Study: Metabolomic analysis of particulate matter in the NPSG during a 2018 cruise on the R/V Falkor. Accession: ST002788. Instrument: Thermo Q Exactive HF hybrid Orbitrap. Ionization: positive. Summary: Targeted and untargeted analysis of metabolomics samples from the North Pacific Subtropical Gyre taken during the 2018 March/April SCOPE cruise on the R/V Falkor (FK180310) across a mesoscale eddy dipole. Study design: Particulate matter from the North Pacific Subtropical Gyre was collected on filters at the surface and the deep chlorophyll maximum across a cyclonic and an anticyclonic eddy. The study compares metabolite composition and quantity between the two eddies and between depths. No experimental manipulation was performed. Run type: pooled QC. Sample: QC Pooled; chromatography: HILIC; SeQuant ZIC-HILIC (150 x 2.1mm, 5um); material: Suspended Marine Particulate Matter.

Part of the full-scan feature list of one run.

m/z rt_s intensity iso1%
128.118 561 2.1e5 -
452.045 561 1.6e5 -
114.103 561 1.4e5 -
367.547 561 1.4e5 -
474.553 561 1.1e5 -
121.076 561 8.0e4 -
764.022 561 7.7e4 -
475.551 561 6.4e4 -
139.098 561 6.1e4 -
160.977 561 5.3e4 -
717.561 561 4.5e4 -
415.558 561 4.5e4 -
86.072 562 1.7e5 -
580.558 562 7.8e4 -
607.560 562 6.3e4 -
291.038 562 4.7e4 -
346.038 562 4.7e4 -
127.098 562 4.6e4 -
60.058 563 3.9e5 -
117.114 563 2.5e5 -
153.090 563 1.5e5 -
469.560 563 4.6e4 -
128.144 564 1.2e5 -
186.965 564 4.7e4 -
666.055 565 9.4e4 -
216.021 565 7.2e4 -
603.016 565 6.6e4 -
325.967 565 6.2e4 -
527.555 565 4.8e4 -
156.978 566 3.2e5 -
176.992 566 1.0e5 -
200.002 566 7.6e4 -
130.980 566 6.5e4 -
188.968 566 5.1e4 -
153.984 567 2.3e5 -
174.988 567 1.4e5 -
128.983 567 7.9e4 -
368.496 567 6.9e4 -
100.087 567 6.8e4 -
133.968 567 6.6e4 -
486.974 567 5.1e4 -
286.045 567 5.0e4 -
239.037 567 4.3e4 -
100.113 568 2.4e5 -
182.971 568 1.1e5 -
360.507 568 9.8e4 -
121.089 568 6.6e4 -
76.027 568 4.5e4 -
327.964 568 5.4e4 -
212.020 569 1.5e5 -
358.510 569 7.5e4 -
440.013 569 6.2e4 -
169.170 569 5.2e4 -
441.011 569 5.2e4 -
168.954 570 2.2e5 -
718.022 570 2.2e5 -
219.960 570 2.0e5 -
199.014 570 1.9e5 -
716.025 570 1.7e5 -
720.019 570 1.6e5 -
214.017 570 1.2e5 -
171.994 570 1.0e5 -
722.016 570 8.6e4 -
714.031 570 7.3e4 -
361.506 570 5.3e4 -
184.984 570 4.8e4 -
345.003 570 4.5e4 -
174.995 571 3.0e5 -
117.055 571 2.6e5 -
124.087 571 2.3e5 -
217.963 571 1.4e5 -
221.957 571 1.1e5 -
602.017 571 9.7e4 -
115.557 571 8.2e4 -
171.186 571 8.0e4 -
105.091 572 5.9e4 -
174.004 572 5.4e4 -
141.067 572 4.7e4 -
186.971 573 7.6e4 -
209.981 574 2.9e5 -
181.986 574 2.9e5 14
170.010 574 2.8e5 -
291.934 574 2.4e5 -
290.930 574 2.3e5 -
185.981 574 1.5e5 -
236.987 574 1.3e5 -
213.981 574 8.7e4 -
367.497 574 8.1e4 -
174.011 574 7.6e4 -
366.499 574 6.9e4 -
313.883 574 5.9e4 -
269.924 574 4.9e4 -
279.904 574 4.3e4 -
183.984 575 3.9e5 -
172.007 575 2.4e5 -
170.958 575 2.2e5 -
277.953 575 2.1e5 -
265.930 575 1.7e5 29
293.924 575 1.6e5 -
117.955 575 1.6e5 -
